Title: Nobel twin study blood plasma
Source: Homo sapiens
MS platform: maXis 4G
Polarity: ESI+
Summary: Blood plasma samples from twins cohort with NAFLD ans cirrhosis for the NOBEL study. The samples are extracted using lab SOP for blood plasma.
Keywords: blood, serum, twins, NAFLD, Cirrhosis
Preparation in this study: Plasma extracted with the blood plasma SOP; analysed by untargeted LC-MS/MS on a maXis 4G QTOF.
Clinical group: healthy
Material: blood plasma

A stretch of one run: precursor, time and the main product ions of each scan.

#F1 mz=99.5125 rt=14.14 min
79.0014 <0.14> | 88.0049 <0.96> | 89.0003 <0.36> | 97.0097 <1.00> | 97.9989 <0.19>

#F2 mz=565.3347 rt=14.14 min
139.0361 <0.02> | 179.1058 <0.02> | 181.0820 <0.02> | 193.0805 <0.04> | 228.0871 <0.03>
281.2951 <0.03> | 282.2808 <0.15> | 283.2840 <0.04> | 299.3095 <0.08> | 309.3188 <0.03>
310.3109 <0.16> | 311.3165 <0.05> | 327.3431 <0.03> | 565.3348 <1.00>

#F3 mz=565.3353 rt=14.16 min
123.0795 <0.01> | 155.0320 <0.03> | 268.7654 <0.01> | 282.2798 <0.08> | 283.2831 <0.05>
299.3063 <0.03> | 310.3107 <0.16> | 327.2948 <0.02> | 327.3430 <0.03> | 336.1259 <0.01>
399.1075 <0.02> | 427.9425 <0.01> | 563.2736 <0.01> | 565.3337 <1.00>

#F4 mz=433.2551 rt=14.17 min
97.0654 <0.07> | 152.9320 <0.10> | 184.0820 <0.06> | 233.1274 <0.07> | 237.1134 <0.07>
272.1237 <0.06> | 307.1443 <0.06> | 348.0578 <0.06> | 350.8368 <0.05> | 371.2257 <0.05>
378.7854 <0.06> | 430.3765 <0.08> | 431.2847 <0.06> | 433.2571 <1.00>

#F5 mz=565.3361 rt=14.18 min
209.0843 <0.02> | 237.1027 <0.02> | 246.0765 <0.02> | 281.2980 <0.02> | 282.2796 <0.11>
283.2810 <0.07> | 293.1814 <0.03> | 309.3207 <0.03> | 310.3110 <0.11> | 311.3136 <0.02>
385.7357 <0.02> | 489.3743 <0.02> | 522.9948 <0.02> | 565.3352 <1.00>

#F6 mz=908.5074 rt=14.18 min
104.1073 <0.27> | 181.0831 <0.12> | 266.9383 <0.09> | 268.9989 <0.15> | 271.0969 <0.10>
283.0193 <0.10> | 303.9799 <0.23> | 305.9800 <1.00> | 306.9804 <0.33> | 639.4711 <0.11>
640.5013 <0.12> | 741.4173 <0.12> | 906.5109 <0.29> | 908.5078 <0.77>

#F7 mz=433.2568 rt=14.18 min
101.0717 <0.07> | 125.0581 <0.07> | 137.0988 <0.08> | 190.8996 <0.06> | 190.9702 <0.08>
192.9146 <0.07> | 211.1045 <0.08> | 317.2693 <0.08> | 335.1680 <0.07> | 349.2108 <0.06>
352.9500 <0.08> | 366.8509 <0.07> | 387.8004 <0.07> | 433.2548 <1.00>

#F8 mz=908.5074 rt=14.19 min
80.9493 <0.09> | 104.1054 <0.09> | 151.1471 <0.09> | 153.0587 <0.07> | 203.8957 <0.08>
303.9797 <0.10> | 305.9831 <1.00> | 306.9821 <0.21> | 307.9875 <0.16> | 589.5519 <0.07>
623.4980 <0.08> | 741.4242 <0.10> | 906.4905 <0.41> | 908.5120 <0.60>

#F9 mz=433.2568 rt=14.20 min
80.9485 <0.12> | 96.9219 <0.05> | 122.9727 <0.05> | 139.0728 <0.08> | 166.0921 <0.08>
171.1089 <0.06> | 184.0708 <0.07> | 205.0148 <0.08> | 206.1353 <0.11> | 267.0378 <0.07>
278.9084 <0.08> | 285.8965 <0.06> | 431.1873 <0.09> | 433.2555 <1.00>

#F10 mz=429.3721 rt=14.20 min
83.0455 <0.16> | 123.0806 <0.17> | 165.0895 <0.33> | 175.1074 <0.18> | 182.9626 <0.16>
190.9061 <0.46> | 191.1040 <0.26> | 200.1232 <0.16> | 205.1206 <0.29> | 209.0745 <0.17>
257.1906 <0.19> | 386.9752 <0.21> | 427.3057 <0.32> | 429.3770 <1.00>

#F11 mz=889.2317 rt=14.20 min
149.0437 <0.47> | 207.0317 <0.30> | 225.0425 <0.54> | 239.0961 <0.82> | 266.9948 <0.51>
285.0132 <0.31> | 299.0673 <0.58> | 355.0716 <0.60> | 356.0552 <0.42> | 357.0758 <0.36>
359.0207 <0.35> | 429.0881 <1.00> | 430.0890 <0.83> | 431.0880 <0.34>

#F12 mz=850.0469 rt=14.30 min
184.0744 <0.09> | 543.9702 <0.04> | 675.9890 <0.06> | 808.0017 <1.00> | 809.0045 <0.23>
850.0442 <0.11>

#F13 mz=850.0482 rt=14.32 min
146.9814 <0.07> | 184.0715 <0.25> | 237.1096 <0.06> | 245.9344 <0.11> | 359.9402 <0.09>
655.9904 <0.07> | 665.5035 <0.08> | 667.4609 <0.07> | 676.0008 <0.06> | 723.5042 <0.06>
807.8708 <0.11> | 808.0017 <1.00> | 809.0049 <0.33> | 850.0423 <0.12>

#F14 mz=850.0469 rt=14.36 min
113.0623 <0.06> | 184.0730 <0.26> | 191.8963 <0.06> | 227.9281 <0.07> | 299.9264 <0.06>
319.9378 <0.07> | 320.9177 <0.11> | 344.7865 <0.06> | 441.9918 <0.09> | 451.9558 <0.08>
665.5245 <0.07> | 807.9998 <1.00> | 809.0010 <0.41> | 850.0348 <0.10>

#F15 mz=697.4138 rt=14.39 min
142.9019 <0.02> | 156.9819 <0.02> | 184.0700 <0.02> | 190.9073 <0.02> | 243.0825 <0.02>
254.2471 <0.02> | 323.1494 <0.02> | 381.2075 <0.02> | 390.3681 <0.02> | 526.9744 <0.02>
673.6697 <0.02> | 694.7623 <0.02> | 695.1461 <0.02> | 697.4148 <1.00>

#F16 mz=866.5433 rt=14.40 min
86.0986 <0.44> | 146.9818 <0.65> | 184.0735 <0.30> | 210.8920 <0.26> | 604.5365 <0.41>
623.5067 <0.37> | 625.5118 <0.47> | 697.4078 <0.28> | 697.4334 <0.31> | 698.4189 <0.27>
747.5046 <0.28> | 808.5704 <0.41> | 864.5418 <0.34> | 866.5380 <1.00>

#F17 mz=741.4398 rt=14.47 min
120.9671 <0.05> | 137.0570 <0.04> | 151.0734 <0.06> | 167.0520 <0.06> | 184.0738 <0.25>
308.9937 <0.04> | 360.1751 <0.05> | 403.1860 <0.06> | 429.3288 <0.04> | 550.6333 <0.04>
601.5167 <0.05> | 602.5204 <0.05> | 703.4970 <0.05> | 741.4390 <1.00>

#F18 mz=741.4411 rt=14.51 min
95.0843 <0.05> | 140.0764 <0.03> | 183.0628 <0.03> | 184.0744 <0.23> | 199.1433 <0.03>
223.0881 <0.04> | 228.0925 <0.05> | 229.0905 <0.03> | 337.1727 <0.04> | 361.0190 <0.03>
463.2177 <0.05> | 599.5080 <0.03> | 601.5146 <0.08> | 741.4389 <1.00>

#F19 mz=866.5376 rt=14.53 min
137.0559 <0.19> | 146.9808 <1.00> | 185.0739 <0.19> | 200.8754 <0.19> | 601.5188 <0.21>
625.5136 <0.52> | 750.4905 <0.19> | 802.5438 <0.18> | 808.5800 <0.72> | 809.5789 <0.51>
864.5156 <0.35> | 864.5635 <0.28> | 864.6431 <0.23> | 866.5397 <0.87>

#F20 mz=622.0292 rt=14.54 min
82.9477 <0.05> | 143.0209 <0.05> | 187.0279 <0.05> | 204.9676 <0.05> | 247.9297 <0.14>
264.2667 <0.11> | 373.9630 <0.06> | 540.0034 <0.15> | 558.0135 <0.07> | 604.6053 <0.15>
619.3897 <0.07> | 620.4064 <0.05> | 620.4393 <0.05> | 622.0340 <1.00>

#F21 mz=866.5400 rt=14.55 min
146.9819 <0.32> | 602.5374 <0.28> | 603.5339 <0.16> | 604.5328 <0.24> | 625.5168 <0.34>
626.5214 <0.35> | 747.4796 <0.20> | 749.5153 <0.21> | 802.5416 <0.19> | 808.5923 <0.91>
809.5939 <0.37> | 863.5396 <0.18> | 864.5083 <0.19> | 866.5369 <1.00>

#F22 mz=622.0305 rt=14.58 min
82.9452 <0.10> | 115.9657 <0.10> | 123.0431 <0.10> | 184.8851 <0.11> | 205.0486 <0.09>
245.9418 <0.10> | 264.2701 <0.11> | 282.2807 <0.10> | 282.3393 <0.10> | 289.9438 <0.10>
290.0143 <0.10> | 540.0018 <0.14> | 560.5312 <0.10> | 622.0318 <1.00>

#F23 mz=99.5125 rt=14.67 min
78.9991 <0.10> | 88.0045 <0.63> | 89.0017 <0.17> | 97.0098 <1.00> | 98.0067 <0.31>

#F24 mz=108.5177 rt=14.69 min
78.9995 <0.20> | 87.0041 <0.17> | 88.0041 <1.00> | 89.0013 <0.05> | 89.9046 <0.05>
91.9034 <0.05> | 93.9516 <0.05> | 97.0109 <0.96> | 98.0132 <0.83> | 106.0146 <0.31>
107.0158 <0.34>

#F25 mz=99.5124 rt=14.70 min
78.9993 <0.18> | 79.9969 <0.05> | 88.0045 <0.57> | 89.0022 <0.18> | 97.0098 <1.00>
98.0069 <0.29>

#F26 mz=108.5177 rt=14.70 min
78.0001 <0.08> | 84.0022 <0.10> | 86.0051 <0.08> | 87.0051 <0.40> | 88.0030 <0.14>
95.0119 <0.10> | 96.0089 <0.13> | 97.0101 <0.57> | 97.9003 <0.06> | 98.0146 <1.00>
99.9147 <0.07> | 104.0179 <0.05> | 106.0157 <0.30> | 107.0160 <0.12>

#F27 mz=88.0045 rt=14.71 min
75.9353 <0.11> | 76.0153 <0.08> | 78.9644 <0.06> | 78.9978 <0.11> | 79.0200 <0.11>
79.9426 <0.07> | 79.9985 <0.28> | 82.0056 <0.04> | 84.9935 <0.12> | 85.0063 <0.09>
85.0275 <0.11> | 86.0044 <0.13> | 88.0042 <1.00>

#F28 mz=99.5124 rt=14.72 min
78.9995 <0.14> | 88.0044 <0.62> | 89.0019 <0.18> | 97.0098 <1.00> | 98.0074 <0.31>

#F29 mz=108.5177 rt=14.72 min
77.9985 <0.22> | 83.9953 <0.04> | 85.0027 <0.05> | 86.0085 <0.10> | 87.0040 <1.00>
88.0052 <0.26> | 88.9527 <0.04> | 89.0075 <0.05> | 95.0072 <0.06> | 96.0096 <0.60>
97.0090 <0.29> | 98.0140 <0.93> | 105.0159 <0.05> | 106.0141 <0.18>

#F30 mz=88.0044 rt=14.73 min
76.0170 <0.11> | 76.9303 <0.14> | 77.9985 <0.62> | 79.9983 <0.23> | 82.9975 <0.20>
84.0034 <0.34> | 86.0061 <0.22> | 88.0037 <1.00>

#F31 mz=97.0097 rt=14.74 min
78.0017 <0.20> | 86.0054 <0.13> | 87.0045 <1.00> | 87.0285 <0.09> | 88.0055 <0.29>
88.0246 <0.09> | 94.0098 <0.08> | 95.0111 <0.17> | 97.0116 <0.73>

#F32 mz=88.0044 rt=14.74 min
77.0018 <0.52> | 78.0003 <0.68> | 78.9977 <0.75> | 80.9423 <0.27> | 82.9971 <0.33>
85.0063 <1.00> | 85.0245 <0.45> | 88.0055 <0.69>

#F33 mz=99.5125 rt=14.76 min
77.9986 <0.14> | 78.9991 <0.11> | 79.0171 <0.06> | 79.9956 <0.05> | 82.9972 <0.05>
87.0041 <0.86> | 88.0041 <0.63> | 89.0017 <0.13> | 96.0097 <0.61> | 97.0100 <1.00>
98.0065 <0.30>

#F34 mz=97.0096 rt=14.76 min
77.0016 <0.09> | 77.9432 <0.07> | 77.9969 <0.38> | 87.0038 <1.00>

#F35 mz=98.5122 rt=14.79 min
77.9989 <0.15> | 86.0067 <0.07> | 87.0041 <1.00> | 88.0045 <0.09> | 96.0096 <0.91>
97.0098 <0.22>

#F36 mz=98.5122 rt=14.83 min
77.9990 <0.14> | 82.9972 <0.05> | 86.0063 <0.05> | 87.0044 <1.00> | 88.0041 <0.05>
96.0099 <0.72> | 97.0102 <0.07>

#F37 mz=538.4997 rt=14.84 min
158.9291 <0.12> | 214.9155 <0.09> | 230.8890 <0.09> | 247.9359 <0.13> | 302.8196 <0.19>
318.7960 <0.14> | 321.9334 <0.14> | 451.4922 <0.13> | 454.9344 <0.11> | 462.7410 <0.09>
498.4864 <0.51> | 498.5974 <0.11> | 507.4953 <1.00> | 508.0011 <0.24>

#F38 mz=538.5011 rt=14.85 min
95.0088 <0.13> | 229.9206 <0.07> | 245.9417 <0.07> | 451.4951 <0.07> | 451.9957 <0.06>
453.9556 <0.08> | 481.5398 <0.06> | 489.9325 <0.06> | 498.4940 <0.65> | 498.9995 <0.14>
507.4980 <1.00> | 507.9954 <0.14> | 516.5066 <0.11> | 525.9849 <0.07>

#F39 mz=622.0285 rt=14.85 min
228.9108 <0.03> | 245.9354 <0.04> | 247.9309 <0.03> | 267.9439 <0.04> | 274.9333 <0.03>
287.9452 <0.07> | 331.9555 <0.04> | 393.9767 <0.04> | 475.9952 <0.04> | 477.9869 <0.09>
540.0112 <0.15> | 541.0181 <0.03> | 558.0206 <0.03> | 622.0278 <1.00>

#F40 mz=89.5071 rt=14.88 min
77.9989 <0.13> | 87.0041 <1.00>

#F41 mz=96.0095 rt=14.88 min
77.0011 <0.19> | 86.0072 <1.00> | 87.0036 <0.21> | 91.0238 <0.11>

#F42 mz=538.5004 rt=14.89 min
206.9288 <0.07> | 229.9240 <0.08> | 232.9314 <0.06> | 250.9158 <0.07> | 258.8342 <0.06>
319.9330 <0.08> | 354.8149 <0.08> | 444.9709 <0.06> | 488.2510 <0.07> | 498.4946 <0.54>
498.9918 <0.21> | 507.4985 <1.00> | 508.0005 <0.09> | 520.0078 <0.07>

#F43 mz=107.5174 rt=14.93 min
77.0010 <0.84> | 78.0000 <0.20> | 83.9283 <0.13> | 86.0070 <1.00> | 87.0051 <0.40>
88.9317 <0.70> | 89.9369 <0.12> | 95.0123 <0.48> | 96.0341 <0.15> | 97.0091 <0.17>
97.0306 <0.27> | 104.0188 <0.13> | 105.0169 <0.12> | 106.0105 <0.16>

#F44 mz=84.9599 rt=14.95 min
84.0438 <0.10> | 84.0783 <0.06> | 84.9604 <1.00>

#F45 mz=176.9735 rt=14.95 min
90.9464 <0.19> | 114.9821 <0.24> | 117.9353 <0.30> | 128.9500 <1.00> | 132.0857 <0.21>
135.9446 <0.68> | 146.9591 <0.31> | 149.0134 <0.23> | 152.9745 <0.22> | 153.9615 <0.35>
157.9703 <0.19> | 158.9648 <0.45> | 162.9707 <0.26> | 176.9754 <0.49>

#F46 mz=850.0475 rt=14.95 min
245.9371 <0.07> | 248.9150 <0.06> | 431.9474 <0.04> | 543.9755 <0.06> | 563.9656 <0.05>
655.9792 <0.04> | 675.9799 <0.07> | 808.0002 <1.00> | 809.0067 <0.18> | 850.0480 <0.15>

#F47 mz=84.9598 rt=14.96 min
80.9407 <0.11> | 81.9370 <0.09> | 84.9588 <1.00>

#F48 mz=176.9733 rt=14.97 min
84.9605 <0.51> | 92.9014 <0.67> | 113.9645 <0.50> | 116.9748 <0.28> | 117.9366 <0.30>
126.9667 <0.24> | 128.9524 <0.87> | 132.9941 <0.20> | 133.9283 <0.63> | 134.9610 <0.24>
141.9597 <1.00> | 151.9381 <0.43> | 158.9660 <0.23> | 159.9687 <0.39>

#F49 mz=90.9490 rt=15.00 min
77.9985 <0.12> | 78.0567 <0.05> | 81.9389 <0.18> | 82.9946 <0.04> | 87.0042 <1.00>
88.9506 <0.06> | 89.0008 <0.05> | 90.9479 <0.18>

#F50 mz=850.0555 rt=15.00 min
163.9484 <0.05> | 245.9369 <0.06> | 299.9251 <0.07> | 319.9374 <0.07> | 339.9407 <0.05>
348.9726 <0.06> | 391.9374 <0.06> | 452.9443 <0.05> | 543.9605 <0.07> | 563.9656 <0.11>
675.9786 <0.13> | 808.0046 <1.00> | 809.0119 <0.13> | 850.0513 <0.45>

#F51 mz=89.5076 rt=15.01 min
78.0003 <0.31> | 78.9979 <0.16> | 79.0184 <0.11> | 80.0088 <0.21> | 81.9378 <0.25>
81.9562 <0.09> | 87.0050 <1.00> | 88.0045 <0.27>

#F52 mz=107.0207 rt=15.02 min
77.9996 <0.38> | 81.9367 <0.21> | 86.0059 <0.26> | 87.0047 <1.00> | 87.9457 <0.13>
88.9333 <0.26> | 89.9380 <0.20> | 90.9038 <0.13> | 92.0229 <0.12> | 95.0112 <0.19>
96.0089 <0.53> | 97.9694 <0.10> | 97.9922 <0.15> | 99.9474 <0.25>

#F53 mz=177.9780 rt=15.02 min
95.9745 <0.12> | 116.9750 <0.13> | 117.9349 <0.23> | 127.8655 <0.12> | 128.9489 <0.50>
135.9448 <0.22> | 139.9606 <0.39> | 146.9635 <0.23> | 157.8684 <0.12> | 157.9733 <0.27>
158.9616 <1.00> | 159.9689 <0.22> | 160.9662 <0.15> | 162.9739 <0.11>
